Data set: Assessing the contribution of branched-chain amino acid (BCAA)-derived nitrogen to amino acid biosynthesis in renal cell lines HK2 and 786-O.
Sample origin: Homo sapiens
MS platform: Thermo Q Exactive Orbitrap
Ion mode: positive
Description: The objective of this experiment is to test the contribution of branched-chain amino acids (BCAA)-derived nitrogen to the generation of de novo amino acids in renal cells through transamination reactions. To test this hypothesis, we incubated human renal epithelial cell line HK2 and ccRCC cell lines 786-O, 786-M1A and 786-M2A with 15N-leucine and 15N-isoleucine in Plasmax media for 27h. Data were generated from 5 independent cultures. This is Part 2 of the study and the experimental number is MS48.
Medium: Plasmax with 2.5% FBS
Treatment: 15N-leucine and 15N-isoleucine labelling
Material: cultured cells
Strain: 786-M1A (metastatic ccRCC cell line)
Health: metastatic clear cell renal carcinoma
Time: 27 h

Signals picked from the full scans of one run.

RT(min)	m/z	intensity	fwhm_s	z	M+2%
10.80	227.113	2.8e6	13	1	-
10.80	361.181	1.9e6	11	1	-
10.82	194.084	1.1e7	60	1	5
10.82	213.098	8.0e6	45	-	-
10.82	214.090	4.9e6	43	1	-
10.82	131.053	2.2e6	8	-	-
10.82	111.116	1.3e6	5	-	-
10.84	104.070	1.2e7	15	-	-
10.88	135.041	3.9e6	5	-	-
10.90	113.070	1.9e6	5	1	-
10.94	134.044	1.8e7	11	1	1
10.94	135.041	4.8e6	10	1	-
10.94	88.039	1.4e6	11	-	-
10.96	176.102	7.4e7	11	1	1
10.96	159.076	4.2e7	11	1	1
10.96	114.091	2.3e6	26	-	-
10.96	101.071	1.6e6	9	1	-
11.01	214.058	1.5e6	14	1	-
11.01	245.112	1.4e6	13	1	-
11.03	198.084	1.3e7	14	1	1
11.17	101.071	1.4e6	13	-	-
11.22	114.091	2.2e6	8	-	-
11.22	445.163	1.2e6	24	1	10
11.24	100.112	1.4e7	8	-	-
11.26	184.073	1.4e8	31	1	-
11.26	262.050	5.6e6	31	1	3
11.26	206.055	4.9e6	34	1	-
11.26	250.050	3.0e6	43	1	8
11.30	100.112	2.4e7	4	1	-
11.30	83.060	1.7e6	21	-	-
11.45	124.087	1.4e6	49	-	-
11.51	489.113	1.9e6	11	1	5
11.53	234.076	2.9e7	39	1	4
11.53	216.066	2.3e6	35	1	5
11.53	244.078	1.5e6	15	1	-
11.55	399.143	1.6e7	16	-	-
11.55	400.140	4.2e6	16	-	-
11.55	203.052	3.1e6	14	1	-
11.57	139.017	1.7e6	52	-	-
11.59	183.110	6.7e6	14	1	-
11.61	161.128	3.7e6	14	1	-
11.63	608.086	5.6e6	10	1	7
11.63	204.086	2.2e6	11	1	-
11.67	212.042	6.5e6	9	1	-
11.78	101.071	1.3e6	10	-	-
11.82	104.107	5.0e7	5	-	-
11.84	111.066	1.5e6	22	-	-
11.87	128.953	1.2e6	15	-	-
11.93	146.165	5.1e6	63	-	-
11.93	105.110	3.8e6	9	1	-
11.93	139.017	2.0e6	14	-	-
11.99	101.071	1.2e6	323	-	-
12.01	131.117	3.7e6	8	1	-
12.01	261.120	1.3e6	20	1	-
12.04	104.070	9.5e6	24	-	-
12.04	114.091	3.1e6	124	1	-
12.04	111.116	1.7e6	96	-	-
12.06	308.090	4.7e6	36	1	4
12.08	148.060	2.7e6	28	1	-
12.35	265.111	1.7e6	33	-	-
12.37	144.982	2.9e7	38	1	45
12.43	239.138	3.8e6	333	1	-
12.43	428.035	2.2e6	30	-	-
12.45	405.008	1.6e6	11	-	-
12.45	422.034	1.4e6	11	-	-
12.47	584.086	2.2e6	11	1	8
12.54	288.252	1.3e6	114	-	-
12.72	619.068	2.6e6	35	-	-
12.77	618.818	3.6e6	29	-	-
12.77	618.071	2.1e6	27	-	-
12.79	618.694	3.4e6	28	2	-
12.79	618.196	1.6e6	32	-	-
12.79	706.649	1.3e6	24	1	-
12.79	706.080	1.2e6	24	-	-
12.81	242.641	3.4e6	11	1	-
12.81	618.943	3.2e6	26	-	-
12.81	277.102	3.2e6	10	1	6
12.81	617.946	2.0e6	29	2	-
12.81	707.077	2.0e6	29	-	-
12.81	706.934	1.8e6	30	1	-
12.81	278.099	1.6e6	10	1	-
12.83	618.569	2.9e6	32	-	-
12.83	707.220	2.0e6	28	-	-
12.83	707.363	1.6e6	32	-	-
12.83	617.820	1.4e6	28	2	-
12.83	706.792	1.4e6	35	-	-
13.15	709.932	1.4e6	34	-	-
13.17	710.644	1.4e6	19	-	-
13.17	710.787	1.3e6	37	-	-
13.19	710.929	1.3e6	35	-	-
13.23	710.075	1.4e6	35	-	-
13.25	508.001	5.0e6	37	-	-
13.30	508.998	1.6e6	39	-	-
13.40	203.150	2.7e6	16	1	-
13.63	139.017	2.3e6	34	-	-
13.72	139.017	2.6e6	8	-	-
13.82	715.969	1.2e6	9	-	-
13.87	137.054	2.4e6	9	-	-
13.87	137.086	2.1e6	8	-	-
13.87	137.077	2.0e6	22	1	71
13.87	369.248	1.5e6	15	1	-
13.89	100.112	2.7e6	15	-	-
13.89	716.136	1.2e6	14	-	-
13.91	137.070	6.8e8	16	1	-
13.91	138.068	5.0e6	16	1	-
13.93	114.091	2.2e6	10	-	-
13.95	137.087	3.2e6	6	1	-
13.95	137.054	2.8e6	11	1	-
13.95	137.075	2.8e6	19	1	49
13.95	189.159	2.4e6	14	1	-
13.97	137.115	1.2e6	16	-	-
13.99	137.085	2.0e6	13	1	-
14.12	136.062	3.5e6	10	-	-
14.16	132.076	1.2e7	5	-	-
14.16	162.112	4.4e6	10	-	-
14.16	100.112	2.6e6	104	-	-
14.16	258.109	2.4e6	10	-	-
14.16	148.060	1.3e6	5	-	-
14.30	133.097	5.4e6	17	1	-
14.30	116.070	3.8e6	20	1	-
14.36	139.017	2.6e6	26	-	-
14.42	144.101	1.7e6	16	1	-
14.45	161.128	5.6e6	16	1	-
14.47	132.076	1.8e6	5	-	-
14.56	139.017	2.5e6	5	-	-
14.62	139.017	2.6e6	8	-	-
14.68	234.076	5.1e6	82	1	5
14.68	322.076	4.3e6	9	1	2
14.79	246.180	7.2e6	15	1	1
15.01	89.107	2.5e6	35	-	-
15.03	139.017	2.8e6	20	-	-
15.14	157.169	1.3e6	265	-	-
15.24	147.112	9.4e6	14	1	-
15.24	146.165	7.4e6	208	-	-
15.24	130.086	4.1e6	15	1	-
15.24	139.017	3.1e6	41	-	-
15.24	89.107	2.9e6	18	-	-
15.52	89.107	3.0e6	16	-	-
15.52	250.999	1.2e6	341	1	-
15.63	89.107	3.4e6	24	-	-
15.63	175.118	2.3e6	16	1	-
16.00	331.001	3.7e6	341	-	-
16.00	139.017	2.9e6	17	-	-
16.00	111.116	2.4e6	217	-	-
16.13	139.017	3.2e6	10	-	-
16.13	218.185	2.3e6	56	-	-
16.13	111.116	2.3e6	41	-	-
16.28	139.017	3.2e6	9	-	-
16.30	89.107	2.8e6	8	-	-
16.60	89.107	2.5e6	10	-	-
16.71	139.017	3.3e6	45	-	-
16.90	97.991	1.4e6	257	-	-
17.03	89.107	1.9e6	22	-	-
17.22	111.116	2.5e6	38	-	-
17.24	328.010	1.3e6	341	-	-
17.37	202.921	2.1e6	32	-	-
17.39	212.032	1.7e6	16	1	-
17.39	268.892	1.3e6	27	-	-
17.41	308.885	1.2e6	23	-	-
17.43	309.202	4.1e6	29	1	-
17.45	128.937	1.6e6	9	-	-
17.45	128.946	1.2e6	14	-	-
17.50	169.979	1.2e6	20	-	-
17.52	128.953	4.3e8	20	1	1
17.52	234.917	1.1e8	19	1	1
17.52	274.909	8.3e7	16	1	2
17.52	168.945	6.1e7	20	1	1
17.52	318.899	3.4e7	16	1	2
17.52	340.881	3.4e7	16	1	2
17.52	296.917	2.0e7	19	1	2
17.52	380.873	1.9e7	16	1	2
17.52	402.881	1.8e7	16	1	3
17.52	446.844	1.2e7	16	1	3
17.52	424.863	1.2e7	16	1	-
17.52	208.938	1.1e7	19	-	-
17.52	486.863	9.9e6	16	1	4
17.52	548.863	8.7e6	16	1	4
17.52	570.845	7.8e6	15	1	-
17.52	486.837	7.1e6	14	1	-
17.52	552.808	6.7e6	14	-	-
17.52	654.827	6.2e6	14	1	4
17.52	508.845	5.6e6	15	1	-
17.52	314.901	5.4e6	16	-	-
17.52	592.827	4.6e6	14	1	4
17.52	530.827	4.0e6	14	1	2
17.52	676.808	3.5e6	14	1	6
17.52	358.917	2.9e6	19	-	-
17.52	420.865	2.9e6	15	-	-
17.52	738.808	2.5e6	14	1	-
17.52	592.800	2.5e6	14	1	-
17.52	658.772	2.3e6	13	1	-
17.52	354.894	2.2e6	15	-	-
17.52	698.790	2.0e6	13	1	-
17.52	442.899	1.7e6	15	-	-
17.52	106.971	1.2e6	23	-	-
17.54	380.899	1.3e7	16	1	3
17.54	252.927	1.3e7	19	1	2
17.54	464.881	1.1e7	16	1	4
17.54	526.881	9.8e6	16	1	5
17.54	632.845	7.3e6	15	1	5
